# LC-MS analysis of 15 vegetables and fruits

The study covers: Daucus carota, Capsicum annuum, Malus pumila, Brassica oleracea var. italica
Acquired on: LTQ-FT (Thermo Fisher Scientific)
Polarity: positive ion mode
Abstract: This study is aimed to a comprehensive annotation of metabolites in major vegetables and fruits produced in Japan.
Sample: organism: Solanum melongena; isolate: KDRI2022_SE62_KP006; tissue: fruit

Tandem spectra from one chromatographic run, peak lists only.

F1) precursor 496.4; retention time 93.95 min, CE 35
> 50 %: 293.1 478.3. 15–50 %: 184.0 275.2 447.2. ≤ 15 %: 185.0 197.1 239.2 257.1 277.2 411.3 429.5 465.1.

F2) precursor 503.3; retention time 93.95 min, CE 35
> 50 %: 227.0 331.4 405.4 485.4. 15–50 %: 295.4 459.6. ≤ 15 %: 266.9 301.1 387.7 397.3 443.4 447.0 467.3 484.4.

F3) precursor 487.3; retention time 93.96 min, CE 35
> 50 %: 211.1 315.3. 15–50 %: 431.2 469.2. ≤ 15 %: 195.1 284.6 299.2 316.2 333.3 375.2 441.4 444.1 445.9 451.1.

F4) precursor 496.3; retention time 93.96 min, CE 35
> 50 %: 293.2 478.3. 15–50 %: 184.0 275.2 447.2 465.1. ≤ 15 %: 183.3 185.0 239.2 257.2 277.2 411.2 429.4 479.2.

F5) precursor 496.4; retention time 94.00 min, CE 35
> 50 %: 293.2 478.4. 15–50 %: 183.9 275.2 447.3 465.2. ≤ 15 %: 183.3 185.1 237.2 239.2 257.1 277.3 429.1 446.6.

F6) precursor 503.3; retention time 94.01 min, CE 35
> 50 %: 227.0 331.3 405.4 485.1. 15–50 %: 289.5 415.3 443.3. ≤ 15 %: 275.2 299.4 315.1 351.2 429.1 431.5 457.6.

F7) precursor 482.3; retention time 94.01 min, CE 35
> 50 %: 294.3 465.1 466.2. 15–50 %: 407.3. ≤ 15 %: 202.2 276.2 293.2 299.2 331.2 411.3 429.4 442.0 447.2 448.4.

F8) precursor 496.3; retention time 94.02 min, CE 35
> 50 %: 293.1 478.3. 15–50 %: 184.0 275.2 447.3 465.1. ≤ 15 %: 183.3 185.1 197.0 239.2 257.1 277.2 429.4 468.1.

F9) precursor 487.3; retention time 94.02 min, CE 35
> 50 %: 315.2. 15–50 %: 211.0. ≤ 15 %: 195.1 320.2 333.4 335.3 375.1 403.3 411.3 431.4 455.2 468.9 469.6 470.3.

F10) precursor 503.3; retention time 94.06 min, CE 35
> 50 %: 226.9 331.2 485.3. 15–50 %: 315.2 405.3. ≤ 15 %: 238.8 265.2 311.4 341.4 349.4 387.2 429.2 467.5 486.4.

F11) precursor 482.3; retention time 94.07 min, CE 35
> 50 %: 465.2 466.1. 15–50 %: 276.2 293.2 294.3 423.5. ≤ 15 %: 283.4 289.7 295.1 341.4 409.5 425.4 442.1 448.2.

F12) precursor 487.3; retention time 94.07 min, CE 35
> 50 %: 315.2. 15–50 %: 211.1 469.3. ≤ 15 %: 195.1 271.2 316.2 333.3 335.4 395.4 415.3 428.6 431.1 451.4 487.3.

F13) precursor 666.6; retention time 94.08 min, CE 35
> 50 %: 648.5. 15–50 %: 275.1 277.2 291.3 293.3 295.0 581.3 585.4 599.5 603.4 617.1 630.7 649.5. ≤ 15 %: 613.4.

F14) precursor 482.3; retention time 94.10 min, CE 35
> 50 %: 294.3 465.4 466.2. 15–50 %: 276.2 293.3 311.1 353.6 391.6 434.4 441.8. ≤ 15 %: 321.3 331.5 369.0 437.2.

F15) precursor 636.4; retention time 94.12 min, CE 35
> 50 %: 601.3. 15–50 %: 293.3 546.5 583.3 587.4 600.3 618.6 619.3. ≤ 15 %: 219.3 275.3 291.2 519.0 562.4 591.3.

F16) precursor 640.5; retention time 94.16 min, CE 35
> 50 %: 389.2 621.3 622.3 623.4. 15–50 %: 333.3 349.2 369.3 371.4 390.2 571.3 572.4 587.0 604.4 605.3.

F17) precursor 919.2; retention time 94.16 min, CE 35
> 50 %: 303.1 757.1. 15–50 %: 465.2. ≤ 15 %: 464.5 594.9 627.2 740.3.

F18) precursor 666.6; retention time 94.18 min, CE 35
> 50 %: 295.2 617.2 648.3. 15–50 %: 277.0 291.0 293.1 301.3 471.3 613.1 631.1 649.4. ≤ 15 %: 289.3 598.7 635.5.

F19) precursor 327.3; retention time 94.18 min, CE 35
> 50 %: 310.2. ≤ 15 %: 128.9 129.9 155.9 200.1 213.2 214.2 227.0 228.2 249.3 250.3 282.2 292.2 297.2.

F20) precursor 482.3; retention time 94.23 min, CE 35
> 50 %: 293.1 464.9. 15–50 %: 341.3. ≤ 15 %: 185.1 246.6 269.2 275.2 283.3 390.2 415.3 446.7 451.1 465.7 482.6.

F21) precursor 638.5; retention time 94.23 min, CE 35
> 50 %: 603.1 620.4 621.3. 15–50 %: 291.2 293.0 346.3 567.4 575.3 585.4 589.4 594.4 602.3 615.3. ≤ 15 %: 494.6.

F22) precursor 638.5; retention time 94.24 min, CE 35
> 50 %: 333.3 349.1 389.2 621.5 622.5 623.5. 15–50 %: 335.6 370.8 371.4 407.1 571.3 572.3 605.5 611.5.

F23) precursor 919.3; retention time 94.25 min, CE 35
> 50 %: 303.1 757.1. 15–50 %: 465.1. ≤ 15 %: 627.0 900.8.

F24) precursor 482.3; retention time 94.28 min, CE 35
> 50 %: 464.4 465.2. 15–50 %: 293.2 341.3. ≤ 15 %: 227.4 241.2 275.2 294.3 313.5 387.5 415.4 420.4 439.2 441.1.

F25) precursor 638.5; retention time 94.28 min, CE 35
> 50 %: 291.2 603.2 620.5. 15–50 %: 295.1 386.8 584.7 585.4 589.5 621.3. ≤ 15 %: 538.6 593.2 595.5 596.3 606.6.

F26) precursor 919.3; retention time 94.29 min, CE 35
> 50 %: 303.0 757.2. 15–50 %: 465.1. ≤ 15 %: 627.1.

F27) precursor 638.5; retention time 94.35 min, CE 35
> 50 %: 291.1 585.2 603.2 620.5 621.4. 15–50 %: 293.4 347.3 387.3 503.3 578.8 592.7 602.4 619.7. ≤ 15 %: 527.0.

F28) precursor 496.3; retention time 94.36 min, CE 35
> 50 %: 478.3. 15–50 %: 184.0 293.2. ≤ 15 %: 167.2 275.2 350.0 438.8 447.1 464.8 468.4 479.1.

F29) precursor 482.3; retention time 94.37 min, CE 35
> 50 %: 341.4 464.2. 15–50 %: 293.1 408.4 465.2. ≤ 15 %: 275.0 295.3 358.3 415.2 433.5 436.0 440.2 451.0 454.9.

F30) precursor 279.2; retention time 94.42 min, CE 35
> 50 %: 261.2. 15–50 %: 163.0 165.0 243.2. ≤ 15 %: 94.9 108.9 137.0 147.0 149.0 151.0 173.1 209.1 221.2 233.2.

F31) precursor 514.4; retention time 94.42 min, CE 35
> 50 %: 277.2 352.2 447.2 465.2 496.0. 15–50 %: 171.0 254.0 295.1 323.2 379.2 412.0 478.5 496.6 497.4.

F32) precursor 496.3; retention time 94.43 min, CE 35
> 50 %: 478.3. 15–50 %: 184.0. ≤ 15 %: 275.2 293.2 374.1 440.4 447.2 465.2 479.4.

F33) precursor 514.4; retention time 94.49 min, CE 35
> 50 %: 351.3 352.3 379.1 428.7 485.5 496.2. 15–50 %: 149.1 259.2 321.0 382.3 415.3 426.5 451.1 483.5.

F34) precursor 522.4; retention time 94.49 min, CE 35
> 50 %: 504.4. 15–50 %: 184.0. ≤ 15 %: 270.3 297.3 505.1.

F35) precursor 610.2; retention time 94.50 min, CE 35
> 50 %: 355.0. 15–50 %: 267.0. ≤ 15 %: 221.1 249.0 251.0 265.0 281.1 285.0 371.0 415.0 576.9 591.4 592.4.

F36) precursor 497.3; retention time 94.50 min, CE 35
> 50 %: 479.4. 15–50 %: 184.0. ≤ 15 %: 185.1 275.2 276.2 277.3 293.4 294.2 295.0 325.4 433.2 437.3 451.4 466.1.

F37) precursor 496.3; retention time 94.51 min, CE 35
> 50 %: 478.4. 15–50 %: 184.0. ≤ 15 %: 257.4 275.2 293.1 309.9 447.2 450.0 454.9 465.1 479.1.

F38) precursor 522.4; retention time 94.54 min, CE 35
> 50 %: 504.4. 15–50 %: 184.0. ≤ 15 %: 293.1.

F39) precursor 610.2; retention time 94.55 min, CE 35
> 50 %: 355.1. 15–50 %: 266.9. ≤ 15 %: 221.0 251.0 281.1 285.0 370.8 415.1 489.1 563.7 573.7 576.9 591.4 592.5.

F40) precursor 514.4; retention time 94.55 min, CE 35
> 50 %: 277.2 352.4 465.4 496.4 497.3. 15–50 %: 199.1 223.0 283.8 293.2 351.6 470.7 478.2. ≤ 15 %: 260.4 454.1.

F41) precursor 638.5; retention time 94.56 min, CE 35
> 50 %: 333.5 389.4 621.4 622.5. 15–50 %: 369.2 371.2 387.2 390.4 407.0 605.2 611.4 623.6. ≤ 15 %: 349.4 612.5.

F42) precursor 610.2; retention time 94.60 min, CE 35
> 50 %: 355.1. 15–50 %: 267.0. ≤ 15 %: 221.1 250.9 281.1 298.9 370.9 488.9 573.4 574.4 576.9 591.4 592.3 593.1.

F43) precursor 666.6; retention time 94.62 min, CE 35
> 50 %: 291.1 293.3 648.4 649.2. 15–50 %: 275.4 276.6 289.2 295.1 305.2 311.4 339.3 599.4 617.2 635.2.

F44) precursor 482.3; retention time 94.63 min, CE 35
> 50 %: 341.3. 15–50 %: 464.3. ≤ 15 %: 152.9 273.4 295.1 310.7 352.2 367.4 381.1 423.5 436.6 437.7 445.4 465.2.

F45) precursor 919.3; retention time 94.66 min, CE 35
> 50 %: 303.1 757.1. 15–50 %: 465.0. ≤ 15 %: 900.6.

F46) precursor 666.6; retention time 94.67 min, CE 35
> 50 %: 617.3 648.4. 15–50 %: 291.2 293.2 295.3 305.2 309.0 311.3 458.2 592.3 599.6 603.1 623.0 635.2.

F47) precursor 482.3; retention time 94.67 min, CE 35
> 50 %: 341.2. ≤ 15 %: 275.2 277.2 293.1 295.1 412.8 415.4 425.3 433.0 442.1 447.5 464.3 465.3.

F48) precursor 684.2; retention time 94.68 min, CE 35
> 50 %: 429.0. 15–50 %: 341.0 355.0. ≤ 15 %: 221.1 265.1 267.0 281.1 295.2 325.0 358.7 567.9 616.9 665.4 666.4.

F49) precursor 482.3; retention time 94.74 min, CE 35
> 50 %: 341.3. ≤ 15 %: 283.4 293.1 307.0 394.5 433.2 464.2 465.0.

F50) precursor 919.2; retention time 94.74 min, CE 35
> 50 %: 303.0 757.1. 15–50 %: 465.1. ≤ 15 %: 627.2 900.7.

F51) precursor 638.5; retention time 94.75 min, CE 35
> 50 %: 585.3 589.0 619.9 620.7 621.5. 15–50 %: 291.1 293.1 331.2 388.3 520.4 571.2 602.6 603.5 610.6.

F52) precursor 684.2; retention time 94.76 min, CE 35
> 50 %: 429.1. 15–50 %: 341.0 355.2. ≤ 15 %: 206.9 267.1 295.2 325.2 358.7 371.3 444.8 616.4 635.4 638.5 665.4.

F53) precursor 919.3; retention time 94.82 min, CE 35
> 50 %: 303.1 757.1. 15–50 %: 465.1. ≤ 15 %: 901.3.

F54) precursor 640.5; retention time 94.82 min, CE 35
> 50 %: 335.4. 15–50 %: 545.5 624.6 625.4. ≤ 15 %: 295.1 308.2 333.4 334.4 365.0 371.0 558.5 606.5 607.3 623.5.

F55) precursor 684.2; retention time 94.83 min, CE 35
> 50 %: 429.1. 15–50 %: 341.0 355.1. ≤ 15 %: 207.0 221.0 267.1 281.0 325.0 358.4 445.1 634.3 647.4 665.3 666.1.

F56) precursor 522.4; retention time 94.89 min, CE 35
> 50 %: 504.4. 15–50 %: 184.0.

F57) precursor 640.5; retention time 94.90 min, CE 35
> 50 %: 389.3 621.6 622.5. 15–50 %: 331.2 333.4 371.4 387.2 390.3 407.0 408.0 581.3 604.3 605.2 623.3.

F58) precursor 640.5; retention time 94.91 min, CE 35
> 50 %: 335.4. 15–50 %: 545.4 573.1 623.6 624.4 625.3. ≤ 15 %: 295.0 349.1 390.6 470.5 588.5 589.5 592.7 614.5.

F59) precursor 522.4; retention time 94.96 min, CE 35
> 50 %: 504.4. 15–50 %: 184.0.

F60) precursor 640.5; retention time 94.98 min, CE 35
> 50 %: 333.4 389.2 605.1 621.5 622.4 623.2. 15–50 %: 293.1 387.3 390.2 406.7 407.6 513.2 611.6 612.7.

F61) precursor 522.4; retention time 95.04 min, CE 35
> 50 %: 504.4. 15–50 %: 184.1.

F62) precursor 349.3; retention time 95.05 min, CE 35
> 50 %: 179.1 331.2. 15–50 %: 293.2. ≤ 15 %: 122.9 149.1 159.1 167.0 233.2 251.1 279.1 281.2 289.2 303.3 313.2.

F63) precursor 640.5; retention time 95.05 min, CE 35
> 50 %: 622.4. 15–50 %: 293.2 295.2 333.4 371.2 387.3 389.1 611.6 612.4 621.5 623.6. ≤ 15 %: 348.9 390.4 406.6.

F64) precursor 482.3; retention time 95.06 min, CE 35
> 50 %: 341.2. ≤ 15 %: 293.1 319.1 433.5 464.4 465.1 465.7.

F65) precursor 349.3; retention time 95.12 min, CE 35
> 50 %: 179.1 331.2. 15–50 %: 293.3. ≤ 15 %: 123.0 159.1 161.0 167.1 193.2 233.2 251.2 281.2 289.4 303.3 313.3.

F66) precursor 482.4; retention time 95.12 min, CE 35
> 50 %: 341.3. ≤ 15 %: 275.3 284.5 293.3 310.6 319.3 422.2 433.4 447.3 464.1 465.0.

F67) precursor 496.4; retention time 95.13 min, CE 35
> 50 %: 293.1 478.4. 15–50 %: 183.9 275.1. ≤ 15 %: 185.1 237.1 239.3 257.2 277.3 291.3 295.1 429.4 447.4 465.0.

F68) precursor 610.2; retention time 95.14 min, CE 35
> 50 %: 355.0. 15–50 %: 266.9. ≤ 15 %: 221.1 265.0 281.1 285.0 298.7 339.2 371.0 415.1 577.0 591.4 592.4 593.5.

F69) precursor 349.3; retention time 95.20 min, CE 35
> 50 %: 179.1 331.2. 15–50 %: 293.2. ≤ 15 %: 121.0 122.9 149.0 159.1 167.0 175.1 233.1 251.1 281.3 289.3 313.3.

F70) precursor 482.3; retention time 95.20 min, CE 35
> 50 %: 341.3. 15–50 %: 464.6. ≤ 15 %: 282.9 293.2 318.2 345.1 394.5 415.5 421.1 433.3 437.2 441.0 447.1 465.4.

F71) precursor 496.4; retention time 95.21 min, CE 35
> 50 %: 293.2. 15–50 %: 184.1 275.2 478.3. ≤ 15 %: 219.2 223.1 237.1 257.2 429.5 447.3 451.1 465.0 479.2.

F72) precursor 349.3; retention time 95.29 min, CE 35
> 50 %: 179.0 180.1 332.3. 15–50 %: 293.2 294.3 331.2. ≤ 15 %: 123.0 147.1 167.1 233.3 281.2 289.3 290.3 304.3.

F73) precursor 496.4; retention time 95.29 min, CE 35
> 50 %: 293.2 478.3. 15–50 %: 184.0 275.2. ≤ 15 %: 185.1 237.2 257.2 429.4 447.3 464.7 465.3 479.3.

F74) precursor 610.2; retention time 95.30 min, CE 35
> 50 %: 355.0. 15–50 %: 267.0. ≤ 15 %: 221.0 250.9 265.0 281.0 285.0 370.9 415.0 488.9 576.7 591.4 592.3 593.0.

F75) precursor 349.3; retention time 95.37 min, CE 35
> 50 %: 179.0 331.2 332.4. 15–50 %: 180.0 293.2 294.3. ≤ 15 %: 123.0 149.0 167.0 233.1 251.1 281.2 289.2 290.3.

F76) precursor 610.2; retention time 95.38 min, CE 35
> 50 %: 355.0. 15–50 %: 267.0. ≤ 15 %: 221.0 250.9 281.1 285.0 370.9 415.1 489.0 573.5 576.9 591.3 592.6.

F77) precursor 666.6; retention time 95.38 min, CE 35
> 50 %: 293.4 295.3 648.4 649.4. 15–50 %: 245.4 275.3 291.3 429.3 566.6 599.3 610.3 617.3 631.1 634.4.

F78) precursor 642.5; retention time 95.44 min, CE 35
> 50 %: 335.4. 15–50 %: 607.2 624.5. ≤ 15 %: 308.2 333.3 334.4 355.1 371.0 391.3 445.0 572.7 609.1 623.7 625.3.

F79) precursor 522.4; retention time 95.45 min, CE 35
> 50 %: 504.4. 15–50 %: 184.0. ≤ 15 %: 270.3 339.3.

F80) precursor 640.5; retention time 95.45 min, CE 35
> 50 %: 389.2 407.0 621.5 622.5 623.5. 15–50 %: 333.5 349.3 369.3 371.2 387.2 390.3 605.3 611.5 612.5.

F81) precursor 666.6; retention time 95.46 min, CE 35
> 50 %: 291.1 295.1 598.9 617.3 648.4. 15–50 %: 275.1 293.1 305.2 307.2 478.5 513.3 585.3 630.6 649.3.

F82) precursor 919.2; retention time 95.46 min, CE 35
> 50 %: 303.1 757.0. 15–50 %: 465.1. ≤ 15 %: 627.4 854.2 882.0 882.9 900.3.

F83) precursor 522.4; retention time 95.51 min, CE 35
> 50 %: 504.5. 15–50 %: 184.0.

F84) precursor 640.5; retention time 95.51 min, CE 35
> 50 %: 389.2 390.3 621.5 622.5 623.5. 15–50 %: 293.1 333.4 371.3 388.3 406.9 407.8 605.4 611.6 612.6.

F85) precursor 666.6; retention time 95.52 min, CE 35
> 50 %: 295.2 648.5. 15–50 %: 275.1 277.3 289.2 293.2 307.1 311.1 541.3 599.3 617.0 649.7. ≤ 15 %: 350.2 469.5.

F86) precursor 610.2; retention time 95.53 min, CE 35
> 50 %: 355.0 356.0. 15–50 %: 267.0 268.1. ≤ 15 %: 221.0 251.0 281.1 282.2 303.2 371.2 372.0 577.8 592.5 593.4.

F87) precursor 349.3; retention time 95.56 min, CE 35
> 50 %: 179.1 293.2 331.2. 15–50 %: 289.2. ≤ 15 %: 123.0 149.1 161.0 167.1 233.3 261.2 263.3 281.2 303.3 307.2.

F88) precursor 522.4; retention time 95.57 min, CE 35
> 50 %: 504.4. 15–50 %: 184.0. ≤ 15 %: 445.4.

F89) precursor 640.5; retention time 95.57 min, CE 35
> 50 %: 621.4 622.5. 15–50 %: 293.2 333.4 369.1 371.1 387.3 389.2 390.4 407.0 580.6 598.4 605.2 623.3.

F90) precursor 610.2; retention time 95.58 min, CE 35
> 50 %: 355.0 356.0. 15–50 %: 266.9. ≤ 15 %: 221.1 222.1 268.0 281.1 282.1 303.1 371.0 371.9 577.9 592.5 593.4.

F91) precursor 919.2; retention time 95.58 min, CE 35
> 50 %: 303.0 757.1. 15–50 %: 465.0. ≤ 15 %: 447.2 611.0 627.4 773.1 900.8.
